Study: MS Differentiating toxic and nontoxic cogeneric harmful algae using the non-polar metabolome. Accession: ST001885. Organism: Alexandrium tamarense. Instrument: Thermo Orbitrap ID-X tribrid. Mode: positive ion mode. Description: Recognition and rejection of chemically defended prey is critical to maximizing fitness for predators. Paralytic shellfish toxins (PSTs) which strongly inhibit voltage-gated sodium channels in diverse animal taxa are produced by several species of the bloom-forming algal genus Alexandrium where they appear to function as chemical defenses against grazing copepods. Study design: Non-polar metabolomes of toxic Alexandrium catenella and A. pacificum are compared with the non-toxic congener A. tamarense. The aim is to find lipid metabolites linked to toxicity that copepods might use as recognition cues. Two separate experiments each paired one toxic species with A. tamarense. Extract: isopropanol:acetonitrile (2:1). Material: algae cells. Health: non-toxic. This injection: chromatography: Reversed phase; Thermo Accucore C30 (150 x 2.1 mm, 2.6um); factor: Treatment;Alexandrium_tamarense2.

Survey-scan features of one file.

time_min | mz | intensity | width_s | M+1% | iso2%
6.98 | 1004.849 | 7.2e6 | 4 | 68 | 23
6.98 | 978.833 | 5.6e6 | 4 | 65 | 22
6.99 | 834.661 | 1.2e8 | 3 | 59 | 17
6.99 | 839.616 | 4.9e6 | 3 | 50 | 13
7.00 | 860.676 | 1.3e7 | 3 | - | -
7.03 | 858.661 | 1.5e7 | 3 | 64 | -
7.03 | 782.666 | 8.5e6 | 4 | 47 | 16
7.03 | 796.682 | 5.8e6 | 3 | 58 | 15
7.04 | 886.692 | 7.5e7 | 4 | 63 | 19
7.04 | 912.708 | 6.9e7 | 4 | 66 | 21
7.04 | 1072.802 | 1.3e7 | 4 | 79 | 28
7.04 | 956.771 | 7.4e6 | 4 | 77 | -
7.04 | 1006.786 | 7.1e6 | 7 | 74 | -
7.04 | 970.786 | 5.0e6 | 4 | - | -
7.05 | 924.708 | 8.7e6 | 3 | 60 | 23
7.05 | 982.786 | 6.3e6 | 3 | 71 | 32
7.06 | 962.723 | 2.0e8 | 3 | 70 | 24
7.06 | 986.723 | 7.6e7 | 3 | 69 | 23
7.06 | 974.723 | 1.3e7 | 4 | 84 | 25
7.06 | 1032.802 | 1.2e7 | 3 | 79 | 32
7.06 | 1046.817 | 7.4e6 | 3 | 88 | 25
7.06 | 1098.818 | 6.6e6 | 4 | 72 | 30
7.06 | 610.613 | 6.0e6 | 3 | 39 | 13
7.06 | 884.734 | 5.0e6 | 9 | 64 | -
7.06 | 1056.802 | 4.4e6 | 3 | 76 | 27
7.06 | 934.750 | 5.4e6 | 6 | - | -
7.07 | 862.683 | 7.9e6 | 4 | 26 | 15
7.07 | 1224.865 | 5.3e6 | 4 | 87 | 41
7.08 | 836.676 | 4.3e7 | 7 | 54 | -
7.09 | 804.672 | 5.3e6 | 3 | 54 | 20
7.10 | 1129.317 | 8.7e6 | 4 | 88 | 53
7.10 | 1128.316 | 7.4e6 | 4 | - | -
7.11 | 888.707 | 6.8e7 | 3 | 59 | 21
7.11 | 958.786 | 8.1e6 | 3 | 69 | 22
7.11 | 972.802 | 5.2e6 | 4 | 70 | 21
7.12 | 938.723 | 2.2e8 | 3 | 68 | 23
7.12 | 1022.817 | 1.1e7 | 3 | 80 | 32
7.12 | 1012.739 | 1.0e7 | 4 | 63 | -
7.12 | 943.679 | 6.2e6 | 4 | 69 | 20
7.12 | 966.755 | 5.0e6 | 4 | 71 | -
7.13 | 1008.801 | 1.7e7 | 3 | 79 | 29
7.14 | 988.739 | 1.7e8 | 4 | 75 | 26
7.14 | 1058.817 | 9.5e6 | 4 | 80 | 35
7.14 | 1072.833 | 6.3e6 | 4 | 86 | 30
7.15 | 838.683 | 6.8e6 | 8 | - | -
7.15 | 906.755 | 5.2e6 | 8 | - | -
7.17 | 886.692 | 1.5e8 | 4 | 61 | -
7.17 | 860.676 | 1.2e8 | 4 | 61 | -
7.17 | 956.770 | 1.3e7 | 4 | 66 | -
7.17 | 930.755 | 1.2e7 | 4 | 69 | 9
7.17 | 970.786 | 8.0e6 | 4 | 61 | -
7.17 | 936.765 | 4.5e6 | 5 | 76 | -
7.17 | 874.692 | 8.9e6 | 4 | 75 | 20
7.17 | 944.770 | 8.4e6 | 4 | 57 | -
7.17 | 954.776 | 4.8e6 | 6 | 56 | -
7.17 | 848.677 | 4.7e6 | 4 | 56 | 18
7.17 | 865.632 | 4.5e6 | 4 | 44 | 13
7.20 | 1034.817 | 1.0e7 | 3 | 73 | 28
7.20 | 1048.833 | 6.2e6 | 3 | 87 | 33
7.21 | 964.739 | 1.5e8 | 4 | 71 | 26
7.21 | 1202.334 | 8.4e6 | 3 | 117 | -
7.22 | 1098.848 | 5.8e6 | 4 | 84 | 42
7.23 | 1014.754 | 2.1e8 | 4 | 74 | 28
7.23 | 1084.833 | 8.0e6 | 4 | 83 | 37
7.23 | 1019.710 | 5.5e6 | 4 | 74 | 31
7.24 | 838.692 | 1.1e8 | 4 | 56 | 16
7.25 | 908.770 | 1.2e7 | 4 | 68 | 17
7.25 | 699.596 | 8.8e6 | 4 | 47 | 13
7.25 | 922.786 | 7.1e6 | 4 | 68 | 21
7.25 | 786.701 | 4.8e6 | 4 | 49 | 15
7.27 | 888.708 | 2.6e8 | 4 | 65 | 18
7.27 | 862.692 | 1.3e8 | 4 | 62 | 17
7.27 | 958.786 | 2.2e7 | 4 | 66 | 23
7.27 | 932.770 | 1.3e7 | 4 | 64 | 22
7.27 | 972.802 | 1.3e7 | 4 | 79 | 21
7.27 | 946.786 | 8.1e6 | 3 | 67 | -
7.27 | 893.663 | 6.1e6 | 4 | 61 | 22
7.27 | 850.692 | 5.6e6 | 4 | 66 | 18
7.27 | 938.781 | 4.9e6 | 7 | 57 | -
7.28 | 836.734 | 7.8e6 | 4 | 56 | -
7.28 | 886.750 | 4.9e6 | 6 | 53 | -
7.28 | 786.661 | 1.4e7 | 4 | 59 | 15
7.28 | 762.661 | 7.1e6 | 4 | 57 | 11
7.29 | 1010.817 | 9.0e6 | 4 | 72 | 28
7.29 | 1024.833 | 5.7e6 | 4 | 72 | 27
7.30 | 990.755 | 1.8e8 | 3 | 71 | 27
7.30 | 940.739 | 1.1e8 | 4 | 68 | 23
7.30 | 1060.833 | 1.1e7 | 3 | 77 | 26
7.30 | 812.677 | 1.0e7 | 6 | 60 | 15
7.30 | 1074.849 | 6.6e6 | 3 | 81 | 26
7.31 | 1040.770 | 2.9e7 | 4 | 79 | 29
7.31 | 824.713 | 5.2e6 | 4 | 72 | 19
7.33 | 1016.770 | 1.3e7 | 4 | 67 | 23
7.33 | 1276.353 | 7.3e6 | 3 | 117 | -
7.35 | 914.723 | 1.8e8 | 4 | 63 | 20
7.35 | 864.708 | 1.0e8 | 5 | 58 | 17
7.35 | 984.802 | 1.4e7 | 4 | 68 | 24
7.35 | 934.786 | 9.8e6 | 5 | 71 | 24
7.35 | 998.817 | 7.8e6 | 4 | 75 | 27
7.35 | 948.801 | 6.4e6 | 5 | 67 | 24
